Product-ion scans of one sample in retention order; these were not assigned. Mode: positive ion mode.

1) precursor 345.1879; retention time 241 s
(303.047 4); (303.139 17); (304.141 5); (345.187 100)

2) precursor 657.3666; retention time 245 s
(657.367 100)

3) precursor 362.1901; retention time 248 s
(227.058 42); (245.067 50); (263.084 40); (359.679 45); (362.190 100)

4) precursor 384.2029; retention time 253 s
(381.700 14); (384.202 100)

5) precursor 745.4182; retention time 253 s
(745.417 100)

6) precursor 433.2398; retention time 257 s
(156.981 2); (158.993 2); (174.989 2); (225.021 4); (227.022 2); (243.033 2); (245.032 3); (247.027 2); (261.042 4); (263.041 3); (264.038 1); (391.193 11); (392.197 3); (433.240 100)

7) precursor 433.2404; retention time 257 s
(140.988 1); (156.980 1); (158.994 2); (174.989 2); (225.018 2); (243.029 2); (245.032 2); (246.030 1); (247.027 1); (261.040 5); (263.041 2); (391.193 12); (392.192 3); (433.241 100)

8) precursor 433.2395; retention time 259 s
(111.045 5); (391.196 11); (433.240 100)

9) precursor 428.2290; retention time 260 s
(133.084 9); (145.016 3); (425.721 4); (426.220 5); (428.228 100)

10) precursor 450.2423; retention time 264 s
(144.073 8); (166.089 5); (177.114 5); (196.083 6); (221.136 3); (233.072 4); (375.192 3); (425.724 3); (447.235 4); (447.740 3); (448.235 4); (448.735 3); (450.241 100)

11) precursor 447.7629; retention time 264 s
(133.085 100); (144.075 67); (177.111 84); (233.067 46); (261.125 38); (262.122 56); (277.091 62); (284.131 41)

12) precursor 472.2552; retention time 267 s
(133.086 9); (144.075 5); (166.090 3); (177.114 5); (447.233 3); (469.250 8); (469.748 3); (470.246 3); (472.255 100)

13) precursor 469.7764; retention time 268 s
(133.085 100); (144.080 74); (161.063 36); (174.069 37); (177.113 65); (221.141 30); (277.090 39)

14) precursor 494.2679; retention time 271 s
(133.084 3); (144.077 3); (166.088 1); (177.110 3); (221.136 2); (233.070 2); (240.115 1); (251.081 1); (303.143 1); (469.241 1); (491.261 5); (491.761 3); (492.268 2); (494.269 100)

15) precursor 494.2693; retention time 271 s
(133.087 8); (134.042 3); (144.076 3); (167.092 3); (168.078 3); (177.111 4); (469.748 3); (491.258 3); (491.766 6); (492.263 3); (492.758 3); (494.269 100)

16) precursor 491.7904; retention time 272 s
(133.087 100); (134.042 55); (177.113 43); (188.104 36)

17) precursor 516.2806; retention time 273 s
(133.087 5); (144.076 3); (166.094 2); (177.113 3); (221.135 2); (233.062 2); (479.253 2); (491.755 2); (513.276 6); (513.772 3); (514.275 3); (516.281 100)

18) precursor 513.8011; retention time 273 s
(133.085 97); (144.076 83); (166.090 24); (167.090 19); (177.112 100); (178.111 25); (188.103 20); (221.138 49); (240.110 38); (251.078 24); (262.129 23); (287.147 23); (437.225 23); (491.253 29)

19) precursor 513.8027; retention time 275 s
(131.071 35); (133.086 100); (144.077 47); (177.110 56); (188.105 58); (221.138 31); (233.068 53); (240.109 56)

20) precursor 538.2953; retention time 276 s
(133.086 6); (144.077 3); (166.089 3); (177.110 3); (188.105 2); (210.109 1); (221.138 2); (349.180 1); (535.286 3); (535.788 3); (536.286 2); (538.295 100)

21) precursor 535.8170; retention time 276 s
(102.067 26); (133.086 94); (134.095 42); (144.077 85); (166.089 89); (177.111 100); (188.101 25); (196.084 24); (221.138 23); (240.112 26); (277.091 32); (309.192 26); (375.196 21); (513.268 36)

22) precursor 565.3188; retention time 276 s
(523.272 10); (535.290 4); (565.319 100)

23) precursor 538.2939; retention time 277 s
(133.085 5); (144.076 9); (177.112 9); (221.136 4); (463.251 3); (535.283 6); (535.791 9); (538.295 100)

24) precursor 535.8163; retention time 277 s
(133.087 95); (144.080 63); (155.098 30); (166.090 84); (177.111 100); (178.111 33); (188.109 30)

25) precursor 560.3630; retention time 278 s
(133.086 51); (134.087 38); (144.076 68); (166.090 50); (177.112 100); (181.055 28); (188.102 25); (233.070 19); (375.203 18); (535.788 27); (557.296 47); (557.799 63); (558.304 22); (558.816 18)

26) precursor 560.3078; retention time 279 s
(133.086 6); (144.076 4); (166.089 2); (177.112 3); (188.101 3); (210.114 2); (221.137 2); (557.300 5); (557.800 6); (558.804 2); (560.307 100)

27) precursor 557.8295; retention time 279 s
(133.087 98); (144.076 100); (166.088 50); (177.113 74); (188.102 24); (196.084 35); (210.114 37); (221.138 32); (251.081 21); (535.786 35)

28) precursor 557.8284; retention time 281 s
(102.069 45); (124.080 56); (133.087 100); (144.076 96); (146.093 54); (166.086 38); (177.114 83); (178.113 50); (507.273 38)

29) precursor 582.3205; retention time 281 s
(133.085 7); (144.075 5); (166.089 3); (177.110 3); (188.098 2); (199.092 1); (210.117 1); (221.135 1); (265.160 2); (287.141 1); (579.312 2); (579.813 3); (580.313 2); (582.322 100)

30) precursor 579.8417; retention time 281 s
(102.070 24); (124.080 25); (133.086 100); (134.090 30); (144.076 78); (166.087 87); (177.111 67); (188.103 43); (199.090 16); (221.137 23); (243.119 16); (265.163 16); (277.090 26); (463.253 15)

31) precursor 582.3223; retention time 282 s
(133.084 3); (144.077 5); (166.090 4); (177.112 4); (221.138 3); (567.307 2); (579.316 3); (579.813 3); (580.309 3); (582.322 100)

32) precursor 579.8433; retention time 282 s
(133.085 100); (144.075 68); (166.089 55); (177.112 42); (569.315 24)

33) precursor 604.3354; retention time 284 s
(133.085 4); (134.095 1); (144.077 5); (166.089 3); (177.111 4); (188.103 2); (210.124 2); (221.137 2); (523.275 1); (567.290 2); (601.329 3); (601.831 3); (602.333 2); (604.336 100)

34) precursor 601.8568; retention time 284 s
(102.069 18); (124.078 21); (133.085 89); (144.076 100); (166.089 98); (177.113 80); (188.102 28); (199.097 15); (210.115 24); (221.138 21); (222.138 17); (240.112 16); (265.169 36); (579.288 16)

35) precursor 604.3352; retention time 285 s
(124.079 2); (133.084 7); (144.075 7); (166.090 3); (188.105 2); (221.136 6); (602.333 3); (604.333 100)

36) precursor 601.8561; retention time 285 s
(133.086 100); (144.075 40); (155.101 23); (166.088 23); (177.112 68)

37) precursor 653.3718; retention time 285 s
(277.086 5); (634.332 5); (653.371 100)

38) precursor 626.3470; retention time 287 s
(133.085 3); (134.087 1); (144.076 4); (166.090 4); (177.112 3); (232.128 1); (419.225 1); (623.311 2); (623.838 2); (624.337 3); (626.348 100)

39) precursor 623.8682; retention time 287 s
(133.086 73); (134.086 21); (144.075 61); (166.086 28); (177.112 100); (188.102 51); (199.095 18); (210.113 16); (221.139 35); (232.132 17); (295.079 16)

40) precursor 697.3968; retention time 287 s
(655.355 2); (697.397 100)

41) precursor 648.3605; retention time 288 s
(117.089 1); (133.086 5); (144.076 5); (166.089 4); (177.111 7); (188.104 2); (210.114 2); (221.136 1); (254.141 2); (265.168 2); (645.354 3); (645.853 2); (646.352 2); (648.361 100)

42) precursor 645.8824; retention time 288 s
(122.066 14); (133.086 100); (144.076 84); (155.094 16); (166.088 80); (177.113 59); (188.101 22); (210.117 22); (221.138 41); (265.162 18); (613.327 17); (639.349 15)

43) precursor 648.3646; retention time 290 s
(102.069 7); (133.086 15); (144.076 6); (146.090 7); (166.085 8); (177.111 13); (188.105 6); (221.135 5); (645.355 5); (645.867 4); (646.344 4); (648.361 100)

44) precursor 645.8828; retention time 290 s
(102.069 40); (133.084 100); (144.075 80); (146.093 35); (166.092 38); (168.106 29); (177.110 81); (188.103 50); (221.139 22); (437.233 25)

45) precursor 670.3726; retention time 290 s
(122.064 2); (131.071 3); (133.085 6); (144.076 7); (166.089 10); (177.112 5); (188.101 3); (221.135 4); (232.127 2); (331.172 2); (567.296 2); (667.373 2); (667.869 4); (670.373 100)

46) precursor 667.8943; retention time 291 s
(89.063 16); (133.086 97); (144.075 100); (166.089 38); (177.112 55); (177.135 20); (188.101 51); (210.113 26); (221.138 17); (232.130 31); (437.243 15)

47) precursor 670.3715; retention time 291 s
(133.085 5); (134.087 3); (144.076 9); (166.088 5); (177.109 5); (188.103 4); (210.113 3); (667.357 4); (667.870 5); (668.368 4); (670.373 100)

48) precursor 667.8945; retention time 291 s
(133.087 46); (144.075 31); (166.090 100); (175.096 18); (177.111 69); (188.099 46); (210.112 19); (221.137 31); (265.159 20); (309.187 25)

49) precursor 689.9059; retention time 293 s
(131.065 26); (133.086 96); (144.074 95); (166.090 56); (177.110 100); (188.101 38); (210.112 27); (221.138 27); (232.124 26)

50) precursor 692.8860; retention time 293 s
(133.084 17); (144.075 10); (177.110 9); (188.100 7); (689.363 8); (692.888 100)

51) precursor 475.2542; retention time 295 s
(133.084 3); (139.035 1); (144.075 3); (152.056 1); (177.113 2); (196.089 2); (415.226 3); (433.202 5); (434.202 2); (435.221 1); (475.250 100)

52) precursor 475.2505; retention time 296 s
(102.067 4); (124.080 4); (133.084 5); (177.111 6); (391.179 2); (415.234 3); (433.205 12); (434.209 3); (475.250 100)

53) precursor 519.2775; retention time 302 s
(102.069 6); (117.093 5); (133.085 6); (177.109 7); (459.256 5); (477.235 15); (519.277 100)

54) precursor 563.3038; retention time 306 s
(133.086 5); (144.078 4); (521.259 4); (522.248 4); (563.302 100)

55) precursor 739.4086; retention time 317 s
(739.407 100)

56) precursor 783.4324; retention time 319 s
(780.484 4); (783.435 100)

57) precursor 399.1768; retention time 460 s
(142.939 4); (281.246 11); (282.279 6); (296.294 100); (297.297 22); (399.177 8)

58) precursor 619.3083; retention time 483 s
(499.359 5); (500.359 2); (617.393 2); (619.308 100)

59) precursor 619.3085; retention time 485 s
(213.223 2); (499.356 6); (500.364 3); (501.368 1); (539.352 2); (617.365 1); (619.309 100)

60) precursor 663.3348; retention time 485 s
(543.390 5); (544.389 2); (561.395 1); (563.402 2); (661.400 2); (663.335 100)

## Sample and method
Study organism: Homo sapiens
Instrument: maXis
Preparation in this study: Dust extracts analysed by reversed-phase LC on a Bruker maXis QTOF, positive mode data-dependent MS/MS, m/z 50-2000, 16 min gradient.
Health: asthma
Material: child mattress dust
Data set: Mattress Dust
Accession: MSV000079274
